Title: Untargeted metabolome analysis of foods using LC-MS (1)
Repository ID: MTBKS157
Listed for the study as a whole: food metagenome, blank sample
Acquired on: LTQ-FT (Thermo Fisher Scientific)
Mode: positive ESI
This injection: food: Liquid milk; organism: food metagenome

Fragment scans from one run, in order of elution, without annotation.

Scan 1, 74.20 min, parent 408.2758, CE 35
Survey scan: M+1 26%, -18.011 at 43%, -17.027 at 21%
133.127 6
143.152 8
173.016 5
203.945 14
241.096 7
265.253 10
299.237 8
318.727 6
337.189 7
355.297 31
366.742 8
390.298 100
391.233 5

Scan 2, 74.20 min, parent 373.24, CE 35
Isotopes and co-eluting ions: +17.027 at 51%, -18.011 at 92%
133.174 5
200.998 10
227.082 5
253.163 6
265.249 10
281.214 30
287.715 4
292.286 6
329.146 6
337.405 7
354.673 8
355.283 100

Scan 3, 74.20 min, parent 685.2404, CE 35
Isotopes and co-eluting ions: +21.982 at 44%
257.198 14
341.234 94
367.121 14
393.366 10
410.208 14
430.237 75
439.476 38
565.520 17
569.579 40
631.073 51
641.421 7
657.906 58
661.351 65
667.184 100

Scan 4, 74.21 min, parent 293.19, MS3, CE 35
123.252 14
149.227 14
165.229 10
195.045 21
207.027 17
209.330 11
211.120 26
221.265 24
233.189 13
235.260 13
236.926 11
257.222 54
263.438 19
275.205 100

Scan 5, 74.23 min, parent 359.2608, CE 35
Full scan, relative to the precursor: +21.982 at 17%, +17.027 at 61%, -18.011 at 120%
251.240 20
265.254 10
309.946 6
341.225 100

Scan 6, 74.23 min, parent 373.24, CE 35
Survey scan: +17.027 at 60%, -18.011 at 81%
173.072 5
211.243 7
233.136 6
279.167 20
281.279 20
282.951 15
285.967 7
299.372 6
304.033 11
324.329 10
337.162 13
355.262 100
364.038 7
365.008 8

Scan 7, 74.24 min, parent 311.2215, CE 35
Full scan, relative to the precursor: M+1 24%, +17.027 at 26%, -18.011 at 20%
240.987 6
253.288 5
269.337 4
275.166 16
293.264 100

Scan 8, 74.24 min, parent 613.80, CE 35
380.466 20
409.830 43
410.912 25
425.223 30
433.420 20
463.269 9
523.357 100
542.999 16
577.097 28
594.867 21
596.046 45
596.807 9

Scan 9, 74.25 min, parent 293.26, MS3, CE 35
107.004 7
173.161 6
178.995 9
181.264 8
189.201 7
195.530 42
199.262 8
202.903 29
211.082 18
221.425 33
235.237 35
251.145 12
265.025 27
275.233 100

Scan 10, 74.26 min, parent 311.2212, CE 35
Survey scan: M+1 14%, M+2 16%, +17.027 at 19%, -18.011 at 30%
191.065 4
253.010 7
275.022 13
293.197 100

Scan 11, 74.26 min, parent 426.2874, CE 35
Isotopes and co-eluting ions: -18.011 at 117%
134.955 26
190.065 11
212.967 16
245.144 17
257.058 38
267.328 9
310.082 52
352.398 34
377.162 25
381.000 11
385.285 27
391.164 21
394.930 34
408.149 100

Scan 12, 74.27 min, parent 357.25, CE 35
263.292 12
339.272 100

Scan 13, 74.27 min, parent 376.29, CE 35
130.979 8
170.998 34
186.908 7
209.129 7
251.091 8
288.025 42
291.228 31
313.057 13
323.074 19
327.188 85
340.119 12
341.244 100
358.082 16
358.726 7

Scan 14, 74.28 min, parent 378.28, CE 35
112.952 11
130.137 6
146.987 5
173.025 8
179.035 12
208.966 6
259.311 7
318.228 6
324.994 7
336.958 20
344.156 7
360.221 100
361.163 33
369.889 15

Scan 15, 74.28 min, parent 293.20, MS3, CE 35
150.779 13
168.874 11
175.121 20
183.064 11
191.208 12
197.213 13
201.555 12
202.245 29
207.154 28
236.995 48
247.306 13
249.213 14
251.443 64
275.185 100

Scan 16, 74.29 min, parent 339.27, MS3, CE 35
189.310 5
245.069 15
271.194 9
297.345 10
303.250 4
321.277 100

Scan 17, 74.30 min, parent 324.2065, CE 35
268.198 100

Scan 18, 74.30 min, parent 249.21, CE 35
116.988 12
172.938 100
191.018 4
231.008 11

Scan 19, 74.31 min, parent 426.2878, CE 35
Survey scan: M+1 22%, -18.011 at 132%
155.144 19
173.064 80
196.918 23
251.297 32
267.262 11
351.354 9
366.373 22
390.344 11
407.719 60
408.364 100
409.370 39

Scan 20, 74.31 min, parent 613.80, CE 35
334.936 34
341.360 100
433.194 42
439.362 63
554.394 38
570.411 32
581.559 77
582.545 27
584.929 48
588.217 33
596.492 46

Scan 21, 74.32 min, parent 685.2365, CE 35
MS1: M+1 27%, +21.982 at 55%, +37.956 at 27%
617.916 43
649.107 55
661.625 100
666.489 37
668.714 94

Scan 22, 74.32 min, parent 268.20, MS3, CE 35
212.048 100
252.160 13

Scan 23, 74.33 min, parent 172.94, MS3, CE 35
58.967 69
114.849 100

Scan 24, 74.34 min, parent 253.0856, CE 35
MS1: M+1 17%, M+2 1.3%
151.027 100
151.979 17
178.944 5
182.169 5
195.124 6
197.088 12
216.868 6
225.070 6
235.299 22
238.158 39
239.085 9

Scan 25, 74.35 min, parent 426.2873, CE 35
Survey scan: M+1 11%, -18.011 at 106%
252.246 14
270.098 14
305.108 36
332.321 8
338.250 23
342.664 17
366.142 21
377.122 11
380.128 27
390.330 21
397.204 64
408.281 100
408.927 55
418.011 30

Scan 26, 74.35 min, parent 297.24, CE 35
239.066 10
255.248 5
261.175 7
279.205 100

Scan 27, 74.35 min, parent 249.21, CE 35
81.074 7
114.837 37
173.030 100
174.932 5
187.058 5
212.956 7
231.133 20

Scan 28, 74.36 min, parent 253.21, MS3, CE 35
150.653 100

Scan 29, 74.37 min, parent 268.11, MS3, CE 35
212.063 100
252.155 5

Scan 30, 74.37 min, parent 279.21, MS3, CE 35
105.024 18
132.926 13
135.136 39
152.865 11
169.010 15
182.737 16
215.426 22
219.244 9
221.302 30
237.209 39
243.249 45
251.383 9
253.749 18
261.318 100

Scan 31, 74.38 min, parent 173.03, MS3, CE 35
58.653 20
114.841 26
117.051 100
166.264 45

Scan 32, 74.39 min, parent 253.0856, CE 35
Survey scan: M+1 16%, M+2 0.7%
129.117 14
141.120 4
151.022 100
165.012 5
167.217 8
169.116 5
178.934 7
197.078 15
217.265 8
225.229 18
232.114 9
235.264 9
238.142 27

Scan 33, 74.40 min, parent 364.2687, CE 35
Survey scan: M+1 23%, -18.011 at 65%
105.061 8
135.075 13
161.034 12
191.067 12
203.082 10
237.109 10
259.044 10
297.161 26
305.176 56
323.138 12
324.266 8
328.751 14
346.249 100
347.266 58

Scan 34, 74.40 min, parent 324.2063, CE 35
268.241 100

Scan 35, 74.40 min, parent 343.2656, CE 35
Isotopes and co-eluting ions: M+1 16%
325.302 100
328.851 15

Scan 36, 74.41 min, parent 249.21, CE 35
114.883 35
116.889 9
172.962 100
174.878 10
230.978 17

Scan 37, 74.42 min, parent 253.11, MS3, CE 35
128.836 62
151.048 100

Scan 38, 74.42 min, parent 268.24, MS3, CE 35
212.129 100
252.144 10

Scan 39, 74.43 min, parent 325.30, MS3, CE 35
108.812 13
122.979 13
135.248 10
145.151 8
154.873 20
168.834 7
173.064 15
182.955 11
209.320 10
223.073 12
247.154 20
279.114 11
289.437 11
307.304 100

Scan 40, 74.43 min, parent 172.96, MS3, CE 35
114.827 37
116.915 100

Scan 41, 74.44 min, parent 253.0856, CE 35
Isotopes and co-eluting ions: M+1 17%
111.152 8
122.995 5
151.052 100
151.963 8
154.969 4
167.117 4
179.153 6
194.031 4
217.128 21
225.103 7
235.108 5
251.258 11

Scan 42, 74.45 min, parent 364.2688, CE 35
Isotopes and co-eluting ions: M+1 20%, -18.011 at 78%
120.985 16
133.050 21
145.045 18
149.095 18
154.941 22
161.141 22
201.103 25
277.315 60
293.230 32
305.105 49
315.208 14
332.873 22
346.126 100
347.336 67

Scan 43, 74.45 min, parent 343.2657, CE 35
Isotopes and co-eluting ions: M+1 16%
307.231 5
325.259 100

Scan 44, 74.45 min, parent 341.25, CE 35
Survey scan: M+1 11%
135.046 5
305.286 8
323.221 100

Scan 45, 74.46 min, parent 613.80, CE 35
371.302 100
433.113 21
485.556 32
493.259 19
508.061 15
511.347 50
560.598 14
577.293 54
596.261 14

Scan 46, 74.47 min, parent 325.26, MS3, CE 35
123.068 15
137.027 7
143.029 7
154.925 7
169.156 13
173.164 7
185.153 10
195.067 10
209.586 9
211.221 13
241.324 9
247.301 21
251.146 7
307.251 100

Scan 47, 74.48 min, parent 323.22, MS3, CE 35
120.923 40
128.838 17
143.247 21
183.152 28
197.123 24
213.158 47
215.135 19
221.182 17
245.293 87
247.452 100
263.041 13
281.241 18
295.556 26
305.273 98

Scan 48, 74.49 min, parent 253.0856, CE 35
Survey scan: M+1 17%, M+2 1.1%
137.122 11
140.989 16
151.000 100
152.070 77
178.131 11
185.182 25
194.088 8
197.960 22
218.194 24
225.962 28
235.189 23
236.136 22
238.017 18
239.179 22

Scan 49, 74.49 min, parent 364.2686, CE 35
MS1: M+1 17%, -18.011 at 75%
132.873 13
134.965 11
149.056 8
150.088 10
159.171 8
193.191 7
201.171 10
202.928 29
223.276 10
247.044 32
305.232 100
315.124 9
346.321 67
347.214 97

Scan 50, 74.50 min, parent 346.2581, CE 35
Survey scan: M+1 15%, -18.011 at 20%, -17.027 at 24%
136.982 17
175.217 16
189.041 24
200.162 26
241.256 17
249.305 16
253.228 24
270.949 18
275.216 100
293.277 65
297.226 58
311.197 72
314.949 26
328.124 89

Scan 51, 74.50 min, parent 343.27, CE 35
311.906 5
325.333 100

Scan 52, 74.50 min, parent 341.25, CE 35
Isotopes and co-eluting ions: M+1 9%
161.057 4
323.283 100

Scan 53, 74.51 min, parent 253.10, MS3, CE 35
151.055 74
238.167 100

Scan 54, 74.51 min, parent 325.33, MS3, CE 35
122.719 8
133.251 7
142.899 16
145.004 7
151.137 8
155.025 7
167.145 7
169.015 15
170.914 6
184.336 8
195.140 6
247.271 43
269.262 9
307.263 100

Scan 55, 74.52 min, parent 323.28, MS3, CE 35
105.224 46
141.089 28
155.245 22
163.110 45
169.234 100
183.084 66
197.281 30
245.268 33
247.340 80
277.514 95
285.391 47
295.374 48
305.293 84
307.551 23

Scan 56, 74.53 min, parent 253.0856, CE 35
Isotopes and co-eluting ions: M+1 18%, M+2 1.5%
129.062 7
151.095 100
152.023 32
188.879 7
191.213 6
192.209 7
194.149 13
217.271 8
218.248 6
225.207 13
226.267 8
227.268 6
238.125 14
239.182 10

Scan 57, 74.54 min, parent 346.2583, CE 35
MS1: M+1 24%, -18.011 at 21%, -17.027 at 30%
165.030 15
191.224 25
205.160 14
207.237 14
233.097 10
237.202 14
253.194 21
257.113 20
275.148 27
276.150 20
293.292 31
311.093 23
328.356 100
329.258 14

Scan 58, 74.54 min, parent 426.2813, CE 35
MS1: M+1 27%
285.253 30
365.306 5
408.172 100

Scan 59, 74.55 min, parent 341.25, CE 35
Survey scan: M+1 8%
210.911 5
323.370 100

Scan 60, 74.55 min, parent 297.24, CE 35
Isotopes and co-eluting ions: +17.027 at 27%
109.055 6
197.164 8
239.106 9
243.020 10
261.286 13
279.241 100

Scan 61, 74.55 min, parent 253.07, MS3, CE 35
151.063 100
239.148 66

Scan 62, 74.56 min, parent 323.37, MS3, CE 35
121.212 27
135.151 13
147.311 20
163.081 14
169.118 25
183.241 78
187.082 39
194.964 17
201.118 28
204.943 13
249.106 15
263.091 18
265.083 19
305.350 100

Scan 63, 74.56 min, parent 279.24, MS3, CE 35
109.168 46
149.090 24
152.994 28
163.243 25
169.265 44
179.213 21
183.004 27
208.979 38
221.274 27
223.380 40
235.347 27
237.043 100
243.342 52
261.203 78

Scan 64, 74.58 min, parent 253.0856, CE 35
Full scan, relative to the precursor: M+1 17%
128.924 8
151.008 100
151.913 34
153.084 6
166.147 5
183.034 8
217.165 6
225.111 5
225.867 8
235.102 5
236.138 31
238.170 15
239.170 11

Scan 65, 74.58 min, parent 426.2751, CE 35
285.254 45
408.274 100

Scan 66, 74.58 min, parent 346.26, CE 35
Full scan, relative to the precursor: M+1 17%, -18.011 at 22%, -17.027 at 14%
179.102 19
182.880 18
185.801 20
235.158 78
251.272 21
255.189 18
257.147 21
275.294 75
277.080 26
293.140 76
297.288 25
310.665 47
328.290 100
328.960 29

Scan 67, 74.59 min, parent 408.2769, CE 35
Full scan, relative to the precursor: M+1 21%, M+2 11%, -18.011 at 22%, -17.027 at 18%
174.983 11
196.025 13
201.150 12
213.267 10
243.156 17
247.223 10
322.945 19
354.209 17
355.216 41
359.378 17
361.983 11
372.700 9
389.712 12
390.832 100

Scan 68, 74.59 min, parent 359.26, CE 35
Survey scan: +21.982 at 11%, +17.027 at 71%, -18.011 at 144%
169.976 5
213.185 6
225.059 11
247.267 4
341.283 100

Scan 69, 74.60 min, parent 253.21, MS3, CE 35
134.857 33
150.916 13
238.263 100

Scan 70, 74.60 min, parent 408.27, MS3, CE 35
254.407 13
365.033 100

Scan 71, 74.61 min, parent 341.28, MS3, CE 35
121.046 5
135.077 12
137.061 14
247.177 16
260.959 15
275.181 10
281.174 20
285.258 8
323.310 100

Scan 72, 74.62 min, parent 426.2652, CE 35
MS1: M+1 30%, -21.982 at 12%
285.301 25
408.151 100

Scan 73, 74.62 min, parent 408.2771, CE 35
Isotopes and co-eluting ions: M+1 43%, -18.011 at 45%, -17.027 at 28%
161.018 37
173.049 36
175.015 19
177.154 20
211.183 55
219.109 49
229.171 19
231.232 29
265.205 46
288.031 18
301.080 48
323.321 72
372.406 29
391.347 100

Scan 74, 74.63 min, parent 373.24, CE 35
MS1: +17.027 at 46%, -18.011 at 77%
153.094 8
159.180 5
227.239 6
242.937 4
261.198 5
273.236 5
279.220 21
281.238 19
299.327 4
327.188 7
337.349 9
339.315 6
355.229 100
356.075 9

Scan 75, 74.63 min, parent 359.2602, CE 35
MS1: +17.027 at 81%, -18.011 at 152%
134.939 5
239.129 4
247.152 4
251.196 37
265.282 9
317.107 8
323.316 13
341.153 100
341.863 8

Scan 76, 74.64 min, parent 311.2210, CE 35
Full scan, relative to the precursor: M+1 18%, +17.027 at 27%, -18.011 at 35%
237.113 7
255.184 20
275.224 8
293.155 100

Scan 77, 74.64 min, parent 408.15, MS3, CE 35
360.732 14
365.110 100

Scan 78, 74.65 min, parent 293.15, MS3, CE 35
171.018 6
235.279 26
237.081 100
251.173 8
275.284 29

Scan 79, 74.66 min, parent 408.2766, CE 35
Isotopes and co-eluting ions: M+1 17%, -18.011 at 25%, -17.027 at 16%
160.967 12
217.094 38
241.244 33
245.068 34
289.121 11
323.282 21
327.362 18
330.013 13
351.158 20
355.129 9
360.359 15
389.813 39
390.724 100
394.689 34

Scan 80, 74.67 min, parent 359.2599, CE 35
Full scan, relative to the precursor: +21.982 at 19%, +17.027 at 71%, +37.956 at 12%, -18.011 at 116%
251.307 11
323.291 7
341.211 100

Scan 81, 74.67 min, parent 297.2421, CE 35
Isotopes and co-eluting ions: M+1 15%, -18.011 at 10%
237.230 9
239.172 11
242.858 4
261.169 6
279.218 100

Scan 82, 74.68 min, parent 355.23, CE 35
255.303 5
313.906 15
337.311 100

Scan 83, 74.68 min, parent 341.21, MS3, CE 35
136.900 6
159.051 18
172.962 30
187.140 6
190.884 7
205.379 8
215.116 7
233.367 27
245.294 9
247.237 32
251.455 25
257.543 9
285.307 10
323.380 100

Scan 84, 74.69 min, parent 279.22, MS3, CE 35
122.884 41
137.077 36
161.239 16
179.980 17
184.947 10
199.127 14
221.075 71
223.142 58
229.180 15
233.113 100
235.317 25
237.073 41
243.185 70
261.320 64

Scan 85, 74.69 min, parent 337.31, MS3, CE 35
147.122 14
149.146 68
259.551 42
261.200 58
309.226 12
319.325 100

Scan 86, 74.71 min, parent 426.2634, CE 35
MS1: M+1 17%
254.193 4
285.344 49
408.166 100

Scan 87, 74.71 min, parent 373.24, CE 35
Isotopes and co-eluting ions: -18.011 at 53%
159.038 6
169.057 5
173.046 5
205.199 7
211.161 6
265.116 5
270.959 6
279.267 8
281.217 13
310.211 6
327.184 7
329.375 4
337.373 14
355.248 100

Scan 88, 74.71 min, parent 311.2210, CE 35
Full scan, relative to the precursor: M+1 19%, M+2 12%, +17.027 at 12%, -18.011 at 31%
237.127 11
255.158 14
275.329 12
293.113 100

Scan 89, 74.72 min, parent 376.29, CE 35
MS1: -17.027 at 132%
207.008 7
233.119 7
243.271 8
273.087 10
277.200 11
311.174 6
327.142 25
330.058 6
333.099 9
341.327 37
344.161 7
345.316 8
358.409 100
359.305 41

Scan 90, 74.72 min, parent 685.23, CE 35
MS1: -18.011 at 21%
383.208 64
436.820 10
467.302 11
476.124 74
505.395 41
521.077 31
565.265 15
603.221 36
621.259 100
625.650 11
632.784 33
649.717 57
667.298 42
668.330 32

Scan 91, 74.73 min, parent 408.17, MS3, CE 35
365.065 100
